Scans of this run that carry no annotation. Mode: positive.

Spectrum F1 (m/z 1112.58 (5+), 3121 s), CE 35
- 1344.26 30%
- 1343.50 44%
- 1281.48 49%
- 1258.30 33%
- 1225.07 100%
- 1220.43 67%
- 1201.83 64%
- 1196.58 40%
- 1157.70 25%
- 1097.63 38%
- 1094.74 42%
- 1093.73 63%
- 1065.45 28%
- 1053.04 60%
- 1030.43 25%
- 959.18 62%
- 878.48 24%
- 845.40 34%

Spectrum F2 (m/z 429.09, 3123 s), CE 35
- 428.76 7%
- 412.05 9%
- 411.08 83%
- 410.25 44%
- 409.35 10%
- 408.42 4%
- 401.16 6%
- 392.94 8%
- 387.91 6%
- 385.10 8%
- 384.41 4%
- 383.28 5%
- 374.86 5%
- 370.09 6%
- 358.78 7%
- 341.04 100%
- 335.07 6%
- 334.35 4%

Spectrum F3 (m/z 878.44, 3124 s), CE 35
- 861.60 82%
- 860.58 100%
- 859.70 33%
- 850.64 43%
- 850.04 13%
- 843.53 14%
- 842.13 22%
- 833.67 15%
- 832.76 11%
- 831.85 9%
- 819.00 8%
- 779.50 17%
- 765.29 72%
- 763.65 24%
- 761.38 20%
- 692.48 15%
- 664.45 10%
- 551.36 10%

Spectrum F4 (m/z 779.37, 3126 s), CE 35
- 762.59 42%
- 761.30 100%
- 760.21 13%
- 758.63 17%
- 751.42 23%
- 744.47 8%
- 743.75 9%
- 742.99 16%
- 740.86 9%
- 734.51 12%
- 732.99 10%
- 719.73 11%
- 666.43 21%
- 664.63 43%
- 643.08 8%
- 551.11 15%
- 534.34 8%
- 480.19 18%

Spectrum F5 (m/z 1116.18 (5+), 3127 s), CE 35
- 1386.60 25%
- 1343.19 25%
- 1285.63 51%
- 1257.40 23%
- 1229.20 41%
- 1224.87 40%
- 1210.34 21%
- 1200.44 27%
- 1156.82 40%
- 1103.47 100%
- 1099.84 35%
- 1098.92 50%
- 1098.25 31%
- 1096.61 27%
- 1093.44 21%
- 1045.51 32%
- 959.37 31%
- 758.37 21%

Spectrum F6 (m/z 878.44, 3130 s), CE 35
- 861.54 68%
- 860.44 100%
- 859.44 15%
- 850.43 46%
- 843.37 15%
- 842.24 7%
- 833.55 12%
- 832.77 7%
- 831.80 10%
- 818.88 9%
- 779.39 9%
- 765.33 36%
- 763.99 22%
- 761.03 7%
- 741.52 7%
- 692.37 9%
- 664.42 10%
- 650.47 7%

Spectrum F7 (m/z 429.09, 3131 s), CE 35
- 428.97 5%
- 412.11 13%
- 411.16 83%
- 410.33 60%
- 409.13 13%
- 408.22 6%
- 401.22 6%
- 393.20 7%
- 392.40 5%
- 387.91 12%
- 385.13 14%
- 383.37 5%
- 382.50 7%
- 374.92 9%
- 358.61 7%
- 357.09 5%
- 340.99 100%
- 335.10 8%

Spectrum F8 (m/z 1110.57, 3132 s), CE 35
- 1093.26 26%
- 1092.51 80%
- 1091.90 100%
- 1079.76 29%
- 1073.69 32%
- 1072.50 27%
- 1066.23 30%
- 1056.48 41%
- 1050.43 44%
- 1046.83 38%
- 1045.95 30%
- 1041.67 27%
- 1031.90 26%
- 1021.11 40%
- 995.42 28%
- 992.17 24%
- 932.70 24%
- 802.34 23%

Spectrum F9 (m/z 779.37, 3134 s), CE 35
- 762.48 81%
- 761.30 100%
- 758.78 12%
- 751.58 16%
- 744.31 26%
- 742.82 21%
- 734.51 12%
- 733.34 20%
- 719.90 13%
- 666.29 31%
- 665.32 13%
- 664.51 48%
- 647.78 12%
- 642.69 15%
- 551.32 25%
- 534.25 10%
- 480.23 12%
- 437.36 13%

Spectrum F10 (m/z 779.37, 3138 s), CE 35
- 762.40 48%
- 761.29 100%
- 760.41 22%
- 758.74 9%
- 751.57 14%
- 744.46 8%
- 742.92 19%
- 734.46 16%
- 733.00 11%
- 719.45 21%
- 666.40 18%
- 665.36 13%
- 664.60 31%
- 648.24 8%
- 647.17 9%
- 551.47 17%
- 534.27 10%
- 480.23 20%

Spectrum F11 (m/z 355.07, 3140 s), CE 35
- 354.81 3%
- 339.24 2%
- 338.36 2%
- 337.14 26%
- 336.44 8%
- 335.22 3%
- 327.09 2%
- 326.26 2%
- 318.69 2%
- 313.86 4%
- 311.16 4%
- 309.24 1%
- 291.11 2%
- 284.91 16%
- 283.07 2%
- 268.98 2%
- 266.99 100%
- 261.02 2%

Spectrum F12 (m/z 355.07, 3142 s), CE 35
- 354.81 3%
- 339.11 4%
- 338.13 3%
- 337.02 26%
- 336.24 7%
- 334.97 4%
- 327.09 2%
- 324.90 2%
- 318.82 3%
- 313.99 2%
- 311.00 3%
- 308.97 3%
- 296.68 2%
- 291.13 2%
- 284.96 13%
- 268.94 2%
- 267.01 100%
- 260.98 2%

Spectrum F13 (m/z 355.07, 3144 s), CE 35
- 339.09 4%
- 337.94 3%
- 337.07 23%
- 336.40 12%
- 334.93 3%
- 327.14 3%
- 319.08 2%
- 313.98 5%
- 312.92 2%
- 311.06 3%
- 309.03 2%
- 296.88 2%
- 284.96 13%
- 284.34 3%
- 283.03 1%
- 268.92 2%
- 267.05 100%
- 261.02 2%

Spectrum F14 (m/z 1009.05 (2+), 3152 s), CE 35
- 1202.85 44%
- 1084.69 37%
- 1045.53 47%
- 991.48 100%
- 990.62 73%
- 976.30 49%
- 972.62 49%
- 971.45 53%
- 961.33 34%
- 952.17 43%
- 951.39 77%
- 942.42 32%
- 932.59 34%
- 894.59 57%
- 845.61 42%
- 837.25 36%
- 836.51 86%
- 758.53 51%

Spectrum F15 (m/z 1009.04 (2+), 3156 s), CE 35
- 1201.79 47%
- 1084.93 21%
- 1045.48 51%
- 992.33 39%
- 991.30 100%
- 990.21 65%
- 988.20 27%
- 976.46 43%
- 973.01 29%
- 972.25 48%
- 971.39 34%
- 951.68 72%
- 949.98 26%
- 943.18 43%
- 933.48 33%
- 932.59 38%
- 845.68 25%
- 836.83 74%

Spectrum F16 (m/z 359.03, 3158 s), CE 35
- 358.95 7%
- 342.10 7%
- 340.96 100%
- 339.23 5%
- 331.26 4%
- 330.60 5%
- 322.90 7%
- 320.40 3%
- 318.02 6%
- 317.29 4%
- 315.12 8%
- 314.30 3%
- 313.15 7%
- 287.14 5%
- 270.05 9%
- 269.16 6%
- 265.06 4%
- 212.01 3%

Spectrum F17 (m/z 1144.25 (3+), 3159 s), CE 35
- 1573.29 28%
- 1439.31 33%
- 1438.19 100%
- 1333.45 27%
- 1252.06 35%
- 1245.72 48%
- 1225.41 27%
- 1129.87 57%
- 1127.02 41%
- 1125.74 90%
- 1108.03 39%
- 1107.24 30%
- 1099.06 28%
- 1081.25 29%
- 1077.61 26%
- 1031.81 28%
- 1029.80 36%
- 932.99 31%

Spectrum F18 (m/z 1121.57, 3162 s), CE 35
- 1104.43 31%
- 1103.47 100%
- 1102.44 72%
- 1099.32 16%
- 1093.58 22%
- 1092.53 50%
- 1077.96 15%
- 1075.96 19%
- 1047.69 14%
- 1008.41 31%
- 1007.57 35%
- 1006.89 43%
- 991.63 24%
- 990.14 22%
- 893.43 24%
- 890.22 17%
- 879.61 16%
- 877.88 13%

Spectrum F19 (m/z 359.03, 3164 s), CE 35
- 359.00 5%
- 342.03 6%
- 340.99 100%
- 340.25 15%
- 338.86 6%
- 331.02 10%
- 327.25 3%
- 323.14 5%
- 317.91 10%
- 314.71 9%
- 313.20 4%
- 303.10 5%
- 288.12 3%
- 271.00 4%
- 270.00 4%
- 269.08 5%
- 264.99 5%
- 231.13 3%

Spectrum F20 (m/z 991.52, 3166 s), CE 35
- 974.50 58%
- 973.61 100%
- 972.94 39%
- 972.27 15%
- 971.12 25%
- 963.55 52%
- 956.50 15%
- 954.69 19%
- 946.56 28%
- 931.67 16%
- 929.24 12%
- 878.46 57%
- 877.23 28%
- 876.44 16%
- 777.54 12%
- 765.53 13%
- 579.34 13%
- 551.33 15%

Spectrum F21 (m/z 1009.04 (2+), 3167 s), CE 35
- 1201.80 27%
- 1046.52 20%
- 1045.42 24%
- 992.43 17%
- 991.39 65%
- 990.61 45%
- 989.53 24%
- 987.94 19%
- 973.41 18%
- 972.61 42%
- 971.41 43%
- 951.82 21%
- 951.08 41%
- 932.58 35%
- 894.56 22%
- 836.88 100%
- 780.44 20%
- 658.28 23%

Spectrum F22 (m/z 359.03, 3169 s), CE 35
- 358.96 8%
- 342.14 11%
- 341.03 100%
- 340.35 29%
- 339.03 8%
- 331.01 8%
- 326.94 6%
- 323.05 6%
- 322.33 5%
- 317.85 10%
- 315.02 9%
- 314.07 7%
- 312.88 4%
- 287.20 5%
- 271.08 7%
- 270.19 7%
- 269.14 6%
- 212.18 5%

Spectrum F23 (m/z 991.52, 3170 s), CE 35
- 974.71 85%
- 973.91 86%
- 973.16 78%
- 972.30 37%
- 970.84 23%
- 963.43 60%
- 960.71 19%
- 956.61 21%
- 945.69 23%
- 944.86 15%
- 892.56 41%
- 878.49 100%
- 877.00 27%
- 860.41 27%
- 854.34 27%
- 832.28 16%
- 779.29 19%
- 678.81 17%

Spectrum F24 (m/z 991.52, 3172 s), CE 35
- 976.76 16%
- 974.58 100%
- 973.55 100%
- 972.77 72%
- 970.93 19%
- 963.61 40%
- 960.50 26%
- 955.39 50%
- 947.75 18%
- 946.64 48%
- 945.12 17%
- 931.84 22%
- 927.78 15%
- 905.15 13%
- 892.71 30%
- 878.43 96%
- 876.94 42%
- 860.34 14%

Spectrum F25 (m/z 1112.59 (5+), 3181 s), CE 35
- 1437.54 52%
- 1338.17 52%
- 1258.49 41%
- 1253.09 100%
- 1225.38 45%
- 1224.58 65%
- 1201.88 41%
- 1191.99 80%
- 1171.03 38%
- 1138.93 49%
- 1094.89 48%
- 1094.24 37%
- 1093.59 48%
- 1052.98 54%
- 998.19 41%
- 958.84 67%
- 951.30 36%
- 932.57 42%

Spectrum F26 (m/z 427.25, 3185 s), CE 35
- 427.11 9%
- 410.06 12%
- 409.08 100%
- 408.33 18%
- 407.12 13%
- 399.15 10%
- 391.03 12%
- 386.95 9%
- 385.99 13%
- 385.15 5%
- 383.30 6%
- 382.46 8%
- 381.15 7%
- 369.02 5%
- 367.98 5%
- 367.20 9%
- 333.67 4%
- 332.87 13%

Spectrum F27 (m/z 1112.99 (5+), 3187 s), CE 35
- 1343.82 40%
- 1335.30 31%
- 1334.39 46%
- 1281.61 31%
- 1253.13 32%
- 1225.54 59%
- 1224.86 99%
- 1221.07 31%
- 1202.24 35%
- 1201.38 43%
- 1094.62 43%
- 1090.64 35%
- 1078.80 34%
- 1053.30 100%
- 998.95 52%
- 958.98 43%
- 951.23 33%
- 836.88 37%

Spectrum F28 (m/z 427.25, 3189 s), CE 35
- 426.87 9%
- 409.91 18%
- 409.07 100%
- 408.46 45%
- 406.90 10%
- 399.35 12%
- 398.25 6%
- 390.79 12%
- 385.89 14%
- 383.95 6%
- 382.98 21%
- 381.01 6%
- 367.07 8%
- 365.17 6%
- 355.05 9%
- 341.07 5%
- 332.98 13%
- 313.07 8%

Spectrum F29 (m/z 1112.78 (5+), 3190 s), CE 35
- 1437.82 64%
- 1343.21 38%
- 1334.69 31%
- 1332.84 36%
- 1281.93 41%
- 1252.89 35%
- 1224.80 86%
- 1216.54 29%
- 1196.50 100%
- 1171.49 40%
- 1094.77 47%
- 1071.99 53%
- 1053.72 46%
- 1053.07 44%
- 959.18 58%
- 951.70 32%
- 932.60 31%
- 836.45 26%

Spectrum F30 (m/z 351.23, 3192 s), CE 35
- 350.97 5%
- 334.16 9%
- 333.16 100%
- 332.55 15%
- 331.01 7%
- 323.14 5%
- 315.01 20%
- 310.04 5%
- 309.29 6%
- 307.04 6%
- 305.26 26%
- 293.28 7%
- 291.97 5%
- 277.14 5%
- 271.12 4%
- 263.27 4%
- 257.04 6%
- 223.08 8%

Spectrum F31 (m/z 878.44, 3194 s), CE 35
- 861.46 75%
- 860.52 100%
- 859.78 35%
- 859.13 11%
- 850.48 43%
- 843.57 12%
- 841.97 20%
- 833.54 19%
- 832.35 11%
- 818.85 10%
- 779.41 8%
- 765.50 54%
- 764.61 15%
- 763.74 18%
- 761.29 11%
- 741.39 8%
- 664.39 11%
- 551.30 10%

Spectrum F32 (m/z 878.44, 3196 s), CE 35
- 861.48 100%
- 860.29 95%
- 859.44 14%
- 858.12 10%
- 850.43 53%
- 843.45 21%
- 842.39 9%
- 833.34 16%
- 818.92 16%
- 815.32 9%
- 765.45 39%
- 764.31 9%
- 763.60 23%
- 761.46 11%
- 664.15 7%
- 651.53 7%
- 551.40 10%
- 347.35 7%

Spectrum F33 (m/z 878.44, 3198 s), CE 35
- 861.39 100%
- 860.35 70%
- 859.55 24%
- 858.22 11%
- 850.31 58%
- 843.46 15%
- 842.44 16%
- 841.45 12%
- 833.53 26%
- 832.21 15%
- 818.99 10%
- 779.36 16%
- 765.47 49%
- 763.84 25%
- 761.36 16%
- 692.48 13%
- 664.54 9%
- 551.28 11%

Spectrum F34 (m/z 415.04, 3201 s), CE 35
- 414.84 7%
- 397.06 86%
- 396.15 17%
- 395.07 9%
- 394.11 3%
- 387.27 7%
- 379.08 9%
- 374.03 6%
- 373.21 4%
- 371.12 13%
- 370.41 5%
- 355.05 6%
- 351.46 3%
- 344.87 10%
- 343.03 4%
- 326.92 100%
- 321.01 11%
- 300.89 4%

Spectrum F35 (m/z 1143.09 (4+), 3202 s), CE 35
- 1519.06 27%
- 1438.46 41%
- 1437.61 36%
- 1404.48 44%
- 1380.22 44%
- 1259.54 75%
- 1201.79 45%
- 1127.51 100%
- 1124.45 59%
- 1122.77 62%
- 1098.21 30%
- 1063.75 37%
- 1045.73 31%
- 1000.48 28%
- 998.77 62%
- 943.00 36%
- 941.69 29%
- 830.35 39%

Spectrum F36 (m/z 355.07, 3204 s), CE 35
- 354.96 3%
- 339.08 4%
- 338.00 2%
- 337.00 28%
- 336.22 6%
- 334.89 2%
- 327.16 1%
- 319.26 3%
- 318.15 2%
- 313.97 4%
- 313.22 2%
- 312.14 2%
- 311.09 3%
- 295.17 2%
- 293.17 2%
- 284.86 12%
- 266.93 100%
- 261.00 2%

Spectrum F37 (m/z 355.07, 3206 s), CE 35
- 354.74 4%
- 339.16 3%
- 338.05 2%
- 337.05 29%
- 336.35 12%
- 334.92 5%
- 327.07 2%
- 319.03 5%
- 314.06 7%
- 311.09 3%
- 310.41 3%
- 309.23 2%
- 294.98 2%
- 284.93 16%
- 267.05 100%
- 266.43 3%
- 261.05 3%
- 228.90 2%

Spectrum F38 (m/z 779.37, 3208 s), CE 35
- 762.37 89%
- 761.30 100%
- 760.61 41%
- 759.05 21%
- 751.62 27%
- 744.12 12%
- 743.22 21%
- 734.16 18%
- 733.05 20%
- 719.50 23%
- 666.49 33%
- 665.40 22%
- 664.61 69%
- 649.23 12%
- 647.33 19%
- 643.16 16%
- 551.40 24%
- 480.36 15%

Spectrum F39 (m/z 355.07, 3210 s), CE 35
- 339.07 4%
- 337.88 2%
- 337.00 27%
- 336.28 7%
- 327.09 2%
- 326.14 2%
- 325.42 2%
- 318.96 4%
- 313.91 2%
- 313.24 2%
- 311.15 2%
- 309.19 2%
- 295.33 2%
- 291.18 2%
- 284.85 14%
- 267.05 100%
- 260.81 2%
- 226.97 2%

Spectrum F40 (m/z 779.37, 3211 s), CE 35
- 762.53 48%
- 761.68 100%
- 760.81 82%
- 751.43 36%
- 742.76 17%
- 735.03 12%
- 734.08 14%
- 733.16 18%
- 720.08 14%
- 666.39 31%
- 665.42 15%
- 664.49 54%
- 648.54 17%
- 647.27 18%
- 642.57 13%
- 619.12 12%
- 551.33 18%
- 480.13 15%

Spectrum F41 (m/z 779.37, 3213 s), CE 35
- 762.48 40%
- 761.25 100%
- 760.29 15%
- 759.19 21%
- 751.59 11%
- 744.39 9%
- 743.34 13%
- 740.67 8%
- 734.72 15%
- 733.03 15%
- 725.12 8%
- 720.02 9%
- 719.26 13%
- 666.44 24%
- 665.21 17%
- 664.50 23%
- 551.50 12%
- 480.29 16%

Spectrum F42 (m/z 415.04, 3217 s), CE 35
- 415.03 6%
- 399.12 5%
- 397.91 8%
- 397.03 78%
- 396.26 37%
- 395.11 12%
- 386.39 7%
- 384.50 4%
- 379.17 11%
- 373.94 10%
- 373.11 5%
- 372.03 5%
- 371.16 10%
- 369.05 4%
- 344.44 11%
- 327.05 100%
- 321.02 15%
- 300.68 5%

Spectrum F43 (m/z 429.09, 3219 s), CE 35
- 428.89 8%
- 412.05 9%
- 411.05 70%
- 410.31 32%
- 409.02 10%
- 392.89 22%
- 391.27 5%
- 387.87 4%
- 386.99 5%
- 385.93 5%
- 384.92 11%
- 373.15 5%
- 369.19 5%
- 358.41 9%
- 341.10 100%
- 334.92 10%
- 315.07 4%
- 293.10 4%

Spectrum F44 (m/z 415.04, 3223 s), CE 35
- 414.99 8%
- 398.01 6%
- 397.06 65%
- 396.33 38%
- 395.24 13%
- 387.20 5%
- 386.42 7%
- 379.20 9%
- 378.41 6%
- 373.86 8%
- 371.11 10%
- 370.16 6%
- 357.14 5%
- 344.59 9%
- 328.94 6%
- 327.00 100%
- 321.04 12%
- 300.98 5%

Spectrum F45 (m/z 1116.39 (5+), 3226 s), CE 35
- 1348.33 15%
- 1286.46 18%
- 1267.12 20%
- 1257.58 41%
- 1229.33 58%
- 1201.70 22%
- 1184.26 18%
- 1176.11 15%
- 1103.40 100%
- 1100.79 19%
- 1099.74 26%
- 1097.47 29%
- 1095.31 30%
- 1056.86 15%
- 1048.81 18%
- 964.66 19%
- 942.58 20%
- 933.64 15%

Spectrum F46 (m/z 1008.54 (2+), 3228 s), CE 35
- 1201.76 63%
- 1084.66 33%
- 1045.43 26%
- 990.53 100%
- 989.78 71%
- 989.04 27%
- 987.97 62%
- 976.91 32%
- 971.81 40%
- 951.38 83%
- 948.69 27%
- 943.90 28%
- 933.14 27%
- 932.39 46%
- 893.84 61%
- 845.50 36%
- 837.30 39%
- 836.63 68%

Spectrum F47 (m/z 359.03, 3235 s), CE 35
- 358.94 4%
- 342.01 7%
- 341.11 100%
- 340.38 39%
- 339.09 8%
- 331.13 8%
- 330.33 6%
- 327.09 6%
- 323.15 7%
- 318.06 5%
- 317.17 7%
- 314.99 12%
- 314.16 4%
- 270.97 6%
- 270.04 10%
- 269.15 4%
- 265.09 4%
- 212.19 5%

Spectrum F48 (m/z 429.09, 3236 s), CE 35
- 412.22 9%
- 411.02 88%
- 410.13 30%
- 409.18 8%
- 394.27 5%
- 393.18 17%
- 392.36 7%
- 391.31 10%
- 387.44 6%
- 385.19 12%
- 384.36 7%
- 383.13 9%
- 375.04 6%
- 369.13 6%
- 341.05 100%
- 335.20 9%
- 334.28 6%
- 315.20 5%

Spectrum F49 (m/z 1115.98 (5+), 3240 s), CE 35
- 1269.45 27%
- 1267.05 34%
- 1265.14 26%
- 1253.34 32%
- 1209.87 37%
- 1200.41 28%
- 1175.54 29%
- 1159.88 26%
- 1103.20 100%
- 1099.51 49%
- 1098.40 35%
- 1097.42 80%
- 1094.07 55%
- 1001.85 25%
- 1001.21 38%
- 958.86 33%
- 943.90 22%
- 932.65 30%

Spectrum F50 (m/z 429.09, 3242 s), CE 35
- 428.89 6%
- 411.09 100%
- 410.31 34%
- 409.07 8%
- 408.23 4%
- 393.03 26%
- 391.92 10%
- 390.90 10%
- 387.81 14%
- 385.13 8%
- 384.43 5%
- 383.22 6%
- 374.79 6%
- 373.20 10%
- 369.02 5%
- 341.03 100%
- 334.95 15%
- 315.13 5%

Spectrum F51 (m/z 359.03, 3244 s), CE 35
- 358.78 7%
- 342.19 6%
- 341.07 100%
- 340.29 21%
- 339.10 5%
- 335.83 4%
- 331.15 8%
- 330.12 4%
- 323.14 6%
- 318.12 5%
- 317.46 4%
- 315.04 6%
- 313.28 4%
- 312.39 6%
- 298.96 4%
- 270.09 7%
- 269.13 6%
- 265.09 4%

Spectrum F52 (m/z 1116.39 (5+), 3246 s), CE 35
- 1229.53 66%
- 1224.79 32%
- 1213.32 55%
- 1201.38 30%
- 1175.70 36%
- 1103.06 100%
- 1099.56 59%
- 1097.78 94%
- 1095.83 40%
- 1094.36 46%
- 1093.09 35%
- 1090.27 38%
- 1084.52 41%
- 1079.48 37%
- 1067.01 33%
- 1053.19 34%
- 964.46 46%
- 932.53 44%

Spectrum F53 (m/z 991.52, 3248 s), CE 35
- 974.53 100%
- 973.66 88%
- 972.79 87%
- 971.16 17%
- 963.68 47%
- 955.95 13%
- 954.99 28%
- 952.96 19%
- 946.34 33%
- 932.05 22%
- 931.26 26%
- 892.48 16%
- 878.62 60%
- 876.89 27%
- 805.40 22%
- 764.68 20%
- 664.47 13%
- 567.32 12%

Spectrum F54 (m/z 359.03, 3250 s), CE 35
- 358.69 10%
- 342.09 9%
- 341.07 100%
- 340.37 25%
- 339.25 8%
- 338.47 4%
- 326.87 5%
- 323.15 4%
- 322.51 7%
- 318.04 8%
- 317.25 4%
- 315.13 6%
- 313.04 8%
- 303.14 6%
- 299.09 6%
- 271.18 5%
- 270.06 7%
- 269.07 5%

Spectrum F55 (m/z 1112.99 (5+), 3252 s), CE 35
- 1343.80 51%
- 1332.18 41%
- 1282.01 51%
- 1251.87 45%
- 1225.04 100%
- 1203.12 39%
- 1202.17 46%
- 1201.04 51%
- 1196.59 47%
- 1192.12 54%
- 1172.31 40%
- 1167.25 53%
- 1094.99 54%
- 1094.22 70%
- 1068.11 72%
- 1052.72 43%
- 1046.68 39%
- 999.04 43%

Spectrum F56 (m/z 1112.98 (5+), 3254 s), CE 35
- 1438.63 41%
- 1334.71 40%
- 1281.91 94%
- 1277.40 33%
- 1265.88 40%
- 1253.17 52%
- 1251.21 41%
- 1224.91 100%
- 1201.99 52%
- 1195.93 35%
- 1171.61 33%
- 1094.34 47%
- 1093.70 33%
- 1053.09 65%
- 1049.25 34%
- 1045.69 37%
- 959.23 46%
- 932.43 34%

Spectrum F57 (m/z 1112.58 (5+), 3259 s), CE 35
- 1343.79 43%
- 1334.48 35%
- 1281.91 36%
- 1253.31 54%
- 1249.48 28%
- 1224.98 100%
- 1220.69 55%
- 1201.53 40%
- 1196.55 58%
- 1171.13 29%
- 1095.26 31%
- 1094.35 28%
- 1075.76 32%
- 1052.64 47%
- 959.12 73%
- 933.72 30%
- 878.48 28%
- 664.49 28%

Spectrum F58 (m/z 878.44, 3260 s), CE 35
- 861.48 100%
- 860.52 96%
- 859.68 47%
- 858.45 10%
- 850.52 39%
- 849.82 9%
- 843.15 14%
- 842.00 18%
- 833.91 9%
- 833.25 8%
- 831.62 8%
- 779.38 10%
- 765.38 49%
- 764.68 12%
- 763.78 19%
- 761.45 9%
- 747.33 10%
- 650.42 9%

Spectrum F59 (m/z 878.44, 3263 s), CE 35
- 861.56 92%
- 860.60 100%
- 859.81 65%
- 857.96 13%
- 850.52 48%
- 843.42 16%
- 841.95 19%
- 834.39 12%
- 833.39 32%
- 832.09 14%
- 819.07 33%
- 816.29 12%
- 765.56 48%
- 764.76 26%
- 763.79 30%
- 742.09 11%
- 666.51 13%
- 664.54 12%

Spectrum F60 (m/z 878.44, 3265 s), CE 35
- 861.49 100%
- 860.50 96%
- 859.68 41%
- 857.80 9%
- 850.41 44%
- 842.42 13%
- 839.82 13%
- 833.63 22%
- 832.75 15%
- 818.87 11%
- 817.94 13%
- 779.41 12%
- 765.50 40%
- 764.51 17%
- 763.74 42%
- 761.24 22%
- 692.24 12%
- 551.00 12%

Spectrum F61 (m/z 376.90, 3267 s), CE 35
- 377.13 6%
- 359.04 100%
- 358.38 69%
- 357.10 20%
- 348.28 6%
- 341.08 6%
- 338.67 5%
- 335.91 12%
- 334.90 15%
- 332.99 15%
- 332.13 5%
- 330.93 6%
- 322.13 5%
- 318.30 5%
- 315.15 5%
- 298.98 6%
- 282.96 5%
- 280.97 42%

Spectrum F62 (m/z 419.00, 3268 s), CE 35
- 419.00 7%
- 403.08 7%
- 401.92 6%
- 401.03 100%
- 400.33 46%
- 399.07 8%
- 383.24 7%
- 382.30 11%
- 381.21 9%
- 377.96 10%
- 376.99 9%
- 375.06 17%
- 374.29 7%
- 361.06 5%
- 329.99 10%
- 328.98 5%
- 325.08 15%
- 324.26 12%

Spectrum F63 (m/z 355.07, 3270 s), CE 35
- 355.02 2%
- 339.08 4%
- 338.06 3%
- 337.08 36%
- 336.30 9%
- 334.98 4%
- 327.25 2%
- 326.46 2%
- 319.00 6%
- 313.93 3%
- 311.00 3%
- 309.31 2%
- 298.78 2%
- 295.63 5%
- 284.93 12%
- 268.93 2%
- 266.98 100%
- 260.90 2%

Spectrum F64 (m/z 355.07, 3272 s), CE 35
- 355.17 2%
- 339.09 4%
- 337.98 3%
- 337.08 31%
- 336.39 10%
- 335.07 3%
- 326.26 2%
- 318.99 5%
- 318.11 2%
- 313.92 5%
- 311.14 3%
- 310.37 2%
- 308.89 2%
- 291.05 2%
- 284.89 17%
- 269.14 2%
- 267.00 100%
- 241.24 2%

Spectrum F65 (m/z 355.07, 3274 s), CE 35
- 354.80 2%
- 339.16 5%
- 338.11 2%
- 337.11 29%
- 336.37 13%
- 335.05 3%
- 327.11 2%
- 318.93 4%
- 313.88 5%
- 312.29 2%
- 311.08 3%
- 308.75 2%
- 297.08 2%
- 285.04 10%
- 284.40 3%
- 269.05 2%
- 267.02 100%
- 260.86 3%

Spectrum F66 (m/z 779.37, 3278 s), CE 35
- 762.41 81%
- 761.48 85%
- 760.77 100%
- 758.97 30%
- 751.40 43%
- 744.48 22%
- 743.53 21%
- 742.76 39%
- 734.33 15%
- 733.07 17%
- 719.82 41%
- 666.32 30%
- 665.17 24%
- 664.42 40%
- 648.35 16%
- 647.53 17%
- 551.35 25%
- 480.31 24%

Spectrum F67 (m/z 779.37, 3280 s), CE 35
- 762.45 47%
- 761.15 100%
- 760.27 11%
- 758.84 15%
- 751.35 18%
- 744.46 10%
- 742.89 17%
- 734.42 5%
- 732.88 7%
- 719.64 21%
- 717.45 6%
- 666.39 16%
- 665.27 11%
- 664.43 28%
- 646.58 9%
- 642.99 6%
- 551.42 14%
- 480.28 10%

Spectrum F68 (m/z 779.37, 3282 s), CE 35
- 762.61 52%
- 761.69 69%
- 760.77 100%
- 758.89 16%
- 751.29 39%
- 744.45 16%
- 743.40 20%
- 742.68 13%
- 740.96 17%
- 734.61 22%
- 732.87 16%
- 719.91 25%
- 666.38 37%
- 665.27 14%
- 664.50 43%
- 657.92 13%
- 551.02 14%
- 480.25 21%

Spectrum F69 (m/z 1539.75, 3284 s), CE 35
- 1525.13 73%
- 1523.11 34%
- 1512.24 29%
- 1511.34 12%
- 1508.85 55%
- 1503.48 17%
- 1501.62 15%
- 1498.30 9%
- 1495.11 100%
- 1493.59 34%
- 1438.88 59%
- 1434.06 44%
- 1419.77 18%
- 1355.25 15%
- 1185.87 11%
- 1176.62 14%
- 1121.87 17%
- 503.45 24%

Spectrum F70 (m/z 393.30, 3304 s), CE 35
- 393.11 9%
- 376.12 16%
- 374.98 100%
- 373.20 11%
- 364.81 4%
- 357.18 9%
- 354.78 5%
- 353.00 5%
- 351.86 15%
- 351.10 4%
- 348.95 9%
- 347.37 7%
- 337.13 4%
- 335.22 4%
- 334.01 3%
- 332.76 3%
- 331.35 4%
- 298.95 7%

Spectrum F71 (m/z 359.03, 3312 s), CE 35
- 358.96 6%
- 342.19 6%
- 341.06 100%
- 340.30 18%
- 338.88 10%
- 331.10 7%
- 330.19 6%
- 327.03 5%
- 323.21 5%
- 322.46 5%
- 317.42 10%
- 314.82 8%
- 305.07 3%
- 270.09 8%
- 269.07 4%
- 265.04 4%
- 261.14 3%
- 243.13 3%

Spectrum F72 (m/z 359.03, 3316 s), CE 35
- 358.81 7%
- 342.03 6%
- 341.01 100%
- 340.30 19%
- 339.13 12%
- 331.26 4%
- 326.95 7%
- 322.80 6%
- 318.03 7%
- 317.37 5%
- 314.99 10%
- 313.05 5%
- 299.10 4%
- 296.92 4%
- 270.95 4%
- 270.02 9%
- 268.94 5%
- 264.95 4%

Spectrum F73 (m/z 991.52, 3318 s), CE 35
- 974.43 79%
- 973.34 100%
- 972.69 57%
- 970.98 21%
- 963.83 14%
- 963.22 21%
- 954.77 23%
- 952.98 19%
- 946.81 40%
- 931.44 24%
- 878.47 58%
- 876.75 40%
- 875.32 14%
- 860.47 22%
- 854.91 18%
- 770.81 15%
- 692.57 19%
- 664.31 18%

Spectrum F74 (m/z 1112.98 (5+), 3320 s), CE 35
- 1438.03 26%
- 1437.22 28%
- 1381.25 27%
- 1253.54 100%
- 1224.87 70%
- 1221.15 25%
- 1201.65 49%
- 1196.91 34%
- 1171.50 25%
- 1167.07 36%
- 1097.11 37%
- 1095.14 32%
- 1094.16 31%
- 1067.98 36%
- 1054.25 32%
- 1053.13 89%
- 999.02 40%
- 998.23 71%

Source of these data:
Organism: Homo sapiens
Mass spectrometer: Thermo LTQ XL
Sample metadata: method: gel loaded with 175ug_Peptide; material: sweat; treatment: exercise on treadmill; fraction: gel slice 13; chromatography: Reversed phase; Easy-Spray PepMap 50µm x 150µm, 100Å, 2µm
Project: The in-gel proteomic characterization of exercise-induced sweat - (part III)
